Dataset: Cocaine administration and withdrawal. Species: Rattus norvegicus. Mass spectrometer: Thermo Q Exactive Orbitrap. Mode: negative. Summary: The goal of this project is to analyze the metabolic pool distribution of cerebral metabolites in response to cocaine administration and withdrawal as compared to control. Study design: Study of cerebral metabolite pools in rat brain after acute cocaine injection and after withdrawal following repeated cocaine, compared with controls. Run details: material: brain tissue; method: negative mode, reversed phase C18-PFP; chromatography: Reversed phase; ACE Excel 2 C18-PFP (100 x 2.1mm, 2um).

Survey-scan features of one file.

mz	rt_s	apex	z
781.0	243	1.2e4	-
442.2	243	2.2e4	1
940.2	243	8.8e3	1
332.2	244	3.0e4	-
825.8	244	5.5e3	-
215.1	244	5.5e3	-
845.2	244	1.6e4	-
776.9	244	1.1e4	1
754.6	244	7.0e3	-
676.1	244	5.0e3	-
253.1	244	1.2e4	-
827.7	245	1.6e4	1
410.3	245	1.1e4	-
733.6	245	7.3e3	-
738.5	245	5.1e3	-
228.9	245	5.0e3	-
155.2	245	1.7e4	-
411.3	245	5.3e3	-
271.2	246	1.1e4	-
984.4	246	8.2e3	-
637.2	246	8.0e3	-
531.3	247	3.0e4	1
321.2	247	8.8e3	1
200.2	247	8.6e3	-
706.1	247	7.5e3	1
525.2	247	6.9e3	-
571.2	247	6.6e3	1
983.8	247	6.0e3	-
614.5	247	5.1e3	-
592.9	247	1.0e4	-
774.4	247	5.5e3	-
143.1	248	2.3e4	1
628.9	248	1.2e4	-
145.1	248	9.4e3	1
771.0	248	7.4e3	-
782.5	248	5.8e3	-
839.4	248	5.6e3	-
773.5	248	5.2e3	-
274.1	248	2.3e4	1
906.6	248	1.6e4	1
442.3	248	1.5e4	-
594.2	248	1.3e4	1
819.4	248	1.0e4	-
870.4	248	1.0e4	-
141.1	248	9.2e3	-
443.4	248	7.6e3	-
305.2	248	7.3e3	1
700.8	248	1.8e4	1
296.4	248	1.0e4	-
870.9	248	5.3e3	-
362.3	248	5.2e3	-
681.6	249	1.2e4	1
768.4	249	1.1e4	-
294.1	249	6.9e3	-
679.8	249	5.2e3	-
944.8	249	6.8e3	-
949.9	250	9.1e3	-
127.1	250	7.3e3	-
466.3	250	2.0e4	1
589.3	251	8.7e3	1
250.6	251	7.4e3	-
528.4	251	6.0e3	-
484.4	251	5.3e3	-
314.3	251	1.1e4	-
791.3	252	6.5e3	-
493.3	252	6.9e3	1
471.4	253	3.3e4	1
385.1	253	2.5e4	1
257.3	253	6.9e3	-
468.4	253	1.1e4	1
235.3	253	6.1e3	-
327.2	254	5.5e3	-
206.8	254	7.3e3	-
297.2	254	6.2e3	-
436.4	255	1.2e4	-
224.1	255	1.1e4	-
603.4	256	1.1e4	-
676.7	256	8.6e3	-
804.1	256	2.8e4	-
413.3	256	2.0e4	-
602.7	256	1.4e4	-
356.5	257	7.0e3	-
281.1	257	2.7e4	1
357.3	257	2.3e4	1
379.1	257	7.3e3	1
431.2	257	7.0e3	-
253.1	258	7.2e3	-
274.3	258	7.5e3	-
571.4	258	6.1e3	-
347.3	259	1.5e4	1
471.4	259	7.8e3	-
299.2	259	9.1e3	-
401.1	259	5.4e3	1
811.0	259	5.1e3	1
487.3	260	2.1e4	1
404.3	260	1.4e4	-
509.3	260	6.9e3	-
442.1	260	5.2e3	-
314.1	260	1.3e4	-
414.3	261	2.0e4	1
